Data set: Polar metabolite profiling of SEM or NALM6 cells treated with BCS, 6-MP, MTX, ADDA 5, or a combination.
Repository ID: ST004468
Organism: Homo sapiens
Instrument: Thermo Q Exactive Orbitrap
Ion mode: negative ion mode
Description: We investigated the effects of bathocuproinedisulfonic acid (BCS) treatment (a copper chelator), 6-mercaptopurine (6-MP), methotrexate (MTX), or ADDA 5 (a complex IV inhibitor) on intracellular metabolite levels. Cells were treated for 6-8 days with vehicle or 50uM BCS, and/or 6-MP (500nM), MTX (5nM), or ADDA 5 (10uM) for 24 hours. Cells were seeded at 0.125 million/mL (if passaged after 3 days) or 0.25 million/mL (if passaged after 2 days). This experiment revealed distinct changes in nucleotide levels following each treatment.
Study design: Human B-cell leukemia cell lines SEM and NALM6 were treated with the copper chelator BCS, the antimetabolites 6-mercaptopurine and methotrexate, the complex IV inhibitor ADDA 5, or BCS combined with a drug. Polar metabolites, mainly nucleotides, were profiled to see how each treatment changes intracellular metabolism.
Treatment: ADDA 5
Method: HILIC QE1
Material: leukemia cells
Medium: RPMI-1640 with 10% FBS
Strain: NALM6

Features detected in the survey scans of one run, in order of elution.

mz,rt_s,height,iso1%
214.009,128,7.9e5,-
556.327,128,7.7e5,29
221.082,128,7.4e5,-
257.982,128,7.1e5,19
224.039,128,7.0e5,-
359.172,128,6.9e5,23
149.010,128,6.3e5,-
226.182,128,6.1e5,-
272.063,128,6.0e5,-
295.987,128,5.4e5,-
289.933,128,4.8e5,-
279.045,128,4.5e5,-
159.103,128,4.4e5,-
226.036,128,4.3e5,-
443.039,128,4.3e5,17
318.968,128,4.2e5,-
297.171,128,4.1e5,-
389.128,128,4.1e5,-
312.055,130,6.5e5,13
76.970,130,4.3e5,-
80.965,131,2.2e6,-
547.954,132,1.0e6,23
526.167,132,5.2e5,28
381.002,133,4.1e6,22
115.077,133,3.4e6,-
373.992,133,1.5e6,16
471.992,133,1.4e6,29
428.002,133,1.3e6,15
334.051,133,9.9e5,11
214.145,133,7.6e5,-
157.087,133,7.3e5,-
173.118,133,5.7e5,-
330.002,133,5.2e5,18
351.004,133,4.9e5,-
295.898,133,4.8e5,8
183.103,133,4.0e5,-
236.003,134,6.5e6,-
121.041,134,3.4e6,-
279.993,134,3.0e6,-
149.036,134,2.1e6,-
237.052,134,1.4e6,13
274.003,134,1.4e6,-
151.051,134,1.2e6,-
231.975,134,6.9e5,-
122.036,134,4.3e5,-
123.020,134,4.3e5,-
279.992,138,5.0e6,-
237.052,138,9.7e5,-
222.000,138,6.8e5,-
148.994,138,6.0e5,-
88.004,139,1.1e6,-
197.003,139,7.7e5,-
562.989,140,6.3e5,-
73.017,141,6.3e6,-
115.004,141,1.2e6,-
103.004,141,8.4e5,-
174.017,141,7.8e5,-
220.147,141,4.3e5,-
200.983,141,4.2e5,-
278.013,144,7.3e6,12
138.020,144,4.2e6,-
201.973,144,3.8e6,-
381.002,144,3.3e6,-
176.035,144,3.2e6,-
126.996,144,3.2e6,7
121.041,144,3.1e6,-
413.954,144,2.9e6,14
364.062,144,2.8e6,-
379.007,144,2.7e6,-
165.067,144,2.7e6,-
168.013,144,2.7e6,-
324.019,144,2.6e6,14
342.988,144,2.4e6,10
480.976,144,2.3e6,18
422.997,144,2.3e6,-
129.056,144,2.0e6,-
503.983,144,2.0e6,20
373.992,144,1.8e6,-
237.052,144,1.8e6,12
149.036,144,1.7e6,-
122.025,144,1.5e6,-
518.052,144,1.5e6,-
322.003,144,1.3e6,15
471.992,144,1.3e6,-
424.992,144,1.2e6,-
207.012,144,1.2e6,-
293.176,144,1.1e6,-
151.051,144,1.1e6,-
199.010,144,9.9e5,-
221.999,144,9.4e5,-
137.036,144,9.3e5,-
153.023,144,8.0e5,-
212.002,144,7.1e5,-
183.013,144,6.9e5,-
107.062,144,6.8e5,-
232.024,144,6.4e5,-
133.012,144,6.2e5,-
274.003,144,5.7e5,-
177.031,144,5.6e5,-
250.018,144,5.5e5,-
114.986,144,5.4e5,-
213.974,144,5.4e5,-
152.035,144,5.2e5,-
350.976,144,4.8e5,-
133.041,144,4.6e5,-
326.976,144,4.5e5,-
226.995,144,4.5e5,-
198.004,144,4.5e5,-
191.005,144,4.3e5,-
111.020,144,4.2e5,-
245.033,144,4.1e5,-
120.004,144,4.0e5,-
429.920,144,4.0e5,-
171.981,144,4.0e5,-
106.041,146,1.4e6,-
214.959,146,4.7e5,-
148.994,147,3.0e6,-
662.982,147,2.7e6,30
195.030,147,2.6e6,12
407.002,147,1.5e6,20
222.982,147,1.2e6,-
150.002,147,6.2e5,-
384.964,147,5.9e5,-
211.098,147,5.8e5,-
283.010,147,5.5e5,-
398.970,147,4.7e5,17
147.020,147,4.5e5,-
365.065,147,4.5e5,-
136.994,147,4.0e5,-
185.987,149,5.4e5,-
85.004,151,1.5e6,-
183.995,152,4.2e6,6
185.003,152,2.5e6,-
166.015,152,8.0e5,-
200.998,152,6.1e5,-
350.009,152,6.0e5,30
101.061,152,5.7e5,-
96.970,152,4.6e5,-
137.025,152,4.5e5,-
337.992,153,5.9e6,12
444.977,153,6.7e5,16
290.991,154,5.9e6,11
764.970,154,5.2e6,38
306.019,154,2.2e6,16
190.054,154,1.6e6,-
766.541,154,1.1e6,51
605.971,154,1.0e6,42
403.964,154,8.8e5,15
846.587,154,8.5e5,51
821.576,154,6.7e5,-
818.556,154,6.7e5,-
380.974,154,5.6e5,-
87.009,154,5.3e5,-
145.014,154,4.9e5,-
793.544,154,4.5e5,-
99.020,154,4.5e5,-
848.603,154,4.4e5,-
186.114,154,4.3e5,-
870.587,154,4.1e5,-
426.955,155,1.7e6,15
692.992,156,8.6e5,-
80.965,157,2.6e6,-
126.012,157,1.3e6,-
149.001,157,9.2e5,-
76.970,157,5.3e5,-
197.977,157,4.8e5,-
100.986,157,4.2e5,-
310.003,159,4.6e6,13
91.022,159,3.0e6,-
261.937,159,1.3e6,11
228.951,159,1.3e6,-
257.982,159,1.2e6,20
183.984,159,1.2e6,-
222.982,159,1.1e6,-
266.013,159,1.1e6,-
337.981,159,9.7e5,8
383.987,159,7.8e5,-
215.956,159,5.8e5,-
172.958,159,5.6e5,-
82.996,159,5.6e5,-
179.002,159,5.5e5,-
95.980,159,4.7e5,-
113.025,159,4.1e5,-
352.991,162,3.4e6,13
490.882,162,3.0e6,-
410.961,162,1.7e6,13
266.013,162,1.2e6,18
139.994,162,5.2e5,-
533.993,162,5.0e5,35
392.009,162,4.7e5,18
233.972,162,4.0e5,-
123.999,163,3.5e6,-
820.572,165,1.5e6,61
792.541,165,9.3e5,-
117.019,165,8.6e5,-
199.961,165,7.6e5,-
100.986,165,5.2e5,-
339.029,165,4.3e5,-
121.030,167,6.2e6,8
128.035,167,3.8e6,-
